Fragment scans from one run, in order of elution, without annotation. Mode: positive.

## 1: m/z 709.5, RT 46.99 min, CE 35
597.5 999
691.4 75
579.3 52
611.5 45
695.0 31
299.4 29
561.6 26
615.4 24
595.3 22
500.5 21
677.8 20
614.4 17
629.8 17
317.3 16
285.3 16
471.4 15
523.5 15
453.5 14
499.4 14
690.3 14
557.7 14
399.8 13
327.1 13
596.1 13
553.5 13
303.5 12
485.3 11
652.4 11

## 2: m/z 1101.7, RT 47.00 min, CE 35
665.3 999
1083.7 404
647.3 266
485.3 225
1043.4 204
607.3 106
891.5 89
486.3 78
339.3 69
1073.5 67
970.4 50
745.3 46
892.4 42
391.3 34
988.3 34
504.3 33
372.2 33
632.3 33
536.3 24
357.4 23
873.3 20
514.3 18
598.2 17
712.4 17
859.3 17
833.4 17
637.4 16
875.3 14

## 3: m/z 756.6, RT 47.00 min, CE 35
496.4 999
644.5 822
500.4 663
599.6 534
478.3 326
598.3 301
643.5 246
657.9 246
493.2 223
724.2 221
658.6 117
475.1 114
695.7 102
518.4 97
738.6 92
457.3 87
401.0 83
616.8 83
626.9 77
573.9 77
473.4 71
725.2 66
530.0 55
374.5 55
377.2 54
544.9 51
739.3 49
664.1 49

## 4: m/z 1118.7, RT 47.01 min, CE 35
948.9 999
1091.5 615
1088.9 562
669.7 465
850.5 412
639.2 363
668.0 360
488.5 286
430.6 279
816.4 237
835.5 229
880.5 223
512.5 220
732.7 206
420.0 199
808.6 193
1075.8 174
961.9 173
866.3 166
626.1 159
604.5 138
799.5 119
1089.7 118
930.2 100
677.4 93
1092.1 92
689.4 80

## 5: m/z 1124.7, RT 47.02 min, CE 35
1066.6 999
1065.6 930
1106.6 239
1105.7 224
994.6 77
995.7 64
1038.7 43
1096.7 39
1095.7 37
1037.6 34
863.5 25
864.5 21
898.5 18
948.6 16
1061.7 15
899.7 15
1062.7 15
881.5 10

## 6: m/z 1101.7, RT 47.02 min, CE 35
665.2 999
1083.5 340
647.4 301
1043.5 232
485.2 222
607.2 97
891.5 92
486.2 75
970.4 73
339.3 62
504.4 53
391.3 49
892.4 47
988.5 47
632.3 33
745.2 32
1073.5 32
637.3 29
1042.9 26
619.4 25
873.4 22
536.4 22
514.3 20
712.3 19
357.3 18
372.3 17
598.4 16
778.3 15

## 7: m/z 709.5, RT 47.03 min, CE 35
597.6 999
596.4 116
611.5 104
691.5 91
531.5 42
449.5 33
279.2 26
396.0 26
541.3 25
227.3 23
561.7 22
509.0 20
291.3 19
434.1 18
607.6 17
331.2 17
505.4 15
338.2 15
435.4 14
500.2 14
540.4 14
499.5 13
236.2 12
513.4 12
405.3 12
639.5 11
376.5 11
397.2 11

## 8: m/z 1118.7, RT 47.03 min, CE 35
1008.5 999
1075.5 671
736.6 416
1000.6 375
527.4 317
782.4 316
606.7 301
1060.5 295
909.6 266
715.5 250
1091.9 221
749.8 196
729.5 170
819.7 150
879.7 123
1072.7 117
863.8 116
877.7 82
1021.3 82
710.4 78
778.3 78
1007.6 77
1089.5 77
765.8 74
980.9 70
649.7 66
962.6 59
491.5 47

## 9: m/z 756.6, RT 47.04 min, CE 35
738.5 999
644.3 899
599.6 735
500.4 679
478.5 665
496.4 665
643.6 533
361.1 426
473.1 366
363.6 235
626.7 227
556.4 225
613.3 220
658.2 187
673.5 159
330.5 157
627.5 126
518.1 117
598.7 117
475.1 111
639.3 103
637.5 87
685.4 84
615.6 82
377.0 70
333.3 67
564.5 62
225.1 51

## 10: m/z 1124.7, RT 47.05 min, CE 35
1066.6 999
1065.6 765
1106.6 250
1105.7 163
995.6 75
994.6 49
1096.7 45
1038.6 43
1037.6 26
1067.5 26
1095.7 24
863.6 22
864.5 14
898.8 13
949.7 13
1061.7 12
1062.7 11
899.6 11

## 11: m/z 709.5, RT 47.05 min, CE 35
597.4 999
611.3 29
691.3 29
579.5 24
317.3 15
541.2 11

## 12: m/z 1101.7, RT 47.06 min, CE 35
665.2 999
1083.7 303
647.3 296
1043.4 151
485.3 141
892.5 87
607.2 73
339.2 69
970.4 69
486.2 66
988.3 52
891.3 46
1083.1 45
598.4 45
504.3 38
1073.5 36
372.3 36
514.2 32
632.4 30
536.4 24
745.3 23
391.3 23
712.5 18
834.3 17
873.6 16
665.9 14
619.3 14
875.3 13

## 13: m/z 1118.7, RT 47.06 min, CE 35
1091.8 999
962.6 353
949.0 225
1008.8 220
863.5 206
1091.1 149
971.8 147
798.7 132
654.2 122
585.8 120
960.5 107
613.7 107
1047.8 106
877.3 104
1061.4 100
588.4 95
914.8 89
1020.5 85
666.4 79
1007.5 79
988.6 73
753.7 62
1033.9 62
784.6 55
876.6 54
455.3 52
1022.1 49
972.6 42

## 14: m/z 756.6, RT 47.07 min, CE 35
500.4 999
496.5 954
643.4 659
738.5 595
478.4 534
658.6 423
627.4 300
599.2 258
644.5 247
737.3 185
594.8 179
614.5 170
518.6 164
662.2 140
494.3 137
486.7 132
615.4 131
657.5 129
315.4 128
596.4 126
527.4 123
613.5 100
655.2 100
573.4 99
565.8 97
597.4 80
591.2 79
625.6 78

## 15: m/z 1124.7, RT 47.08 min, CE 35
1066.6 999
1065.7 761
1106.7 226
1105.7 176
995.6 68
994.6 55
1096.6 33
1038.7 33
1037.7 25
1095.7 23
863.5 20
949.7 16
1062.6 14
899.6 14
864.6 14
1067.7 13
898.5 12
881.6 11

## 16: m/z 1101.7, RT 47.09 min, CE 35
665.3 999
647.3 380
1083.5 302
1043.3 211
485.2 204
970.3 107
607.3 104
486.2 92
891.4 74
339.3 68
892.4 62
504.2 53
1073.6 51
391.2 43
514.3 39
988.5 38
632.7 29
372.1 26
875.4 26
745.2 22
536.3 21
730.4 21
712.5 21
873.6 19
357.3 16
777.3 15
619.4 14
834.3 14

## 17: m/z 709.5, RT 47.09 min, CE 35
597.4 999
596.4 99
611.7 70
523.5 56
598.1 38
557.6 36
691.5 35
375.1 34
388.7 32
525.4 26
527.7 26
614.8 26
521.5 25
447.7 25
469.3 22
471.2 22
561.5 20
673.2 19
431.5 19
579.8 18
353.3 18
500.3 17
228.2 16
662.2 16
581.4 16
449.3 15
379.1 15
575.6 15

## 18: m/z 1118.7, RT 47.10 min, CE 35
1091.4 999
763.3 637
859.4 538
877.1 460
937.7 391
917.1 353
1074.5 334
588.4 325
910.2 302
1061.7 290
960.8 255
635.7 249
806.6 210
962.7 198
502.5 179
1075.4 175
647.1 171
532.3 160
994.7 151
775.2 146
867.4 140
985.6 139
668.3 138
623.3 137
948.7 110
1007.8 85
973.4 80
833.6 77

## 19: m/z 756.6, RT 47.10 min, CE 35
478.4 999
496.4 749
644.7 683
500.5 491
613.2 467
644.0 374
615.5 373
601.2 320
658.6 297
724.5 290
598.5 289
728.6 238
599.5 238
502.4 226
475.3 225
616.4 218
711.8 205
648.7 193
625.4 184
582.5 179
595.6 175
518.4 171
400.1 170
573.8 161
630.4 155
709.9 135
738.0 122
449.7 117

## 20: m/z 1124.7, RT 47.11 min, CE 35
1066.6 999
1065.7 987
1106.7 247
1105.7 233
994.6 78
995.7 70
1096.6 42
1038.7 41
1095.6 34
1037.7 31
863.4 27
898.6 25
1062.9 18
1067.6 17
864.4 16
1061.7 14
899.6 12
948.7 12
881.6 11

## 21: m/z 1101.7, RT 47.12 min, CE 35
665.2 999
647.4 301
1083.6 296
1043.4 170
485.3 159
607.3 89
486.3 81
891.5 67
970.5 56
988.5 52
504.3 51
632.3 48
892.4 46
339.2 40
1073.5 33
859.4 32
391.2 30
745.2 25
514.3 23
873.5 20
712.3 20
357.3 18
874.6 17
746.3 16
372.2 16
598.3 15
456.3 15
730.4 15

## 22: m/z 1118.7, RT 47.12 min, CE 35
1091.6 999
910.6 308
961.9 292
1016.5 245
1008.7 233
335.4 231
824.7 216
1089.5 197
652.3 190
916.4 190
946.6 179
1020.3 170
625.4 167
1056.4 150
1075.6 133
655.3 125
722.3 109
893.6 96
863.2 86
527.0 86
1006.9 82
962.8 63
717.4 57
1048.0 42

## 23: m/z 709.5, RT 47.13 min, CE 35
597.6 999
596.9 117
681.4 85
611.4 83
595.5 48
691.5 46
471.1 39
523.5 37
317.2 35
397.2 29
663.3 27
438.5 24
608.6 20
653.5 20
500.7 20
329.3 18
201.3 17
540.2 15
449.1 15
558.2 14
615.6 12
266.0 12
561.3 12
299.7 12
507.4 11
522.5 11
526.5 11
331.0 11

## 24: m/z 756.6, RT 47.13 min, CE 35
500.4 999
496.4 937
617.2 789
643.5 733
478.4 695
720.2 621
644.7 604
657.5 572
615.7 492
641.4 485
545.2 372
598.5 355
456.0 309
695.7 289
614.7 283
738.5 283
697.4 269
349.4 258
599.6 257
737.6 246
553.4 233
640.7 211
476.3 196
371.5 188
403.0 188
475.6 171
712.5 166
518.2 156

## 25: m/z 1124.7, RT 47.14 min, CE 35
1066.6 999
1065.6 603
1106.7 258
1105.7 146
995.6 63
994.6 51
1096.6 40
1038.6 34
1037.7 25
1095.6 23
864.6 17
899.6 16
1062.7 15
1067.7 12
863.4 11

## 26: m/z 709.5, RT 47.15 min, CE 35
597.5 999
596.5 265
691.6 197
611.3 161
629.2 99
352.5 88
317.1 87
510.3 84
579.4 72
583.7 65
260.5 59
347.4 56
471.3 54
690.8 53
638.5 52
521.3 49
365.6 47
397.3 46
487.7 44
351.4 43
453.1 40
403.2 32
569.7 29
373.1 27
540.5 24
449.7 24
499.6 23
279.3 22

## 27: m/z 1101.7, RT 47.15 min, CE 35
665.2 999
1083.6 419
647.3 366
485.2 199
1043.4 127
607.3 111
486.3 93
891.5 90
339.3 75
892.5 64
970.5 54
988.6 43
514.3 42
598.4 40
1073.5 37
632.3 37
778.3 35
745.3 35
504.3 30
391.2 28
372.4 26
665.9 24
859.3 22
873.3 21
874.1 19
730.4 19
536.3 19
637.5 16

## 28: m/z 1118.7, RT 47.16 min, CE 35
1091.1 999
876.8 886
990.5 822
1088.7 738
1091.9 722
1008.7 690
962.4 508
623.4 463
1100.6 450
732.5 429
654.5 408
1075.3 396
1089.4 391
910.4 309
912.3 291
765.3 269
540.8 258
781.6 253
831.4 250
1003.7 245
837.5 241
803.4 223
1101.6 185
782.3 180
895.6 179
779.9 178
806.4 172
722.6 164

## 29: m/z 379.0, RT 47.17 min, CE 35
311.0 999
310.0 332

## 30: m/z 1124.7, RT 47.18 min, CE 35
1066.6 999
1065.7 893
1106.6 283
1105.6 209
995.6 70
994.5 67
1038.7 42
1096.7 38
1037.6 33
1095.6 31
863.6 25
864.5 23
898.6 21
1062.7 17
1067.6 16
899.6 12
949.6 12
1061.6 11
948.6 10
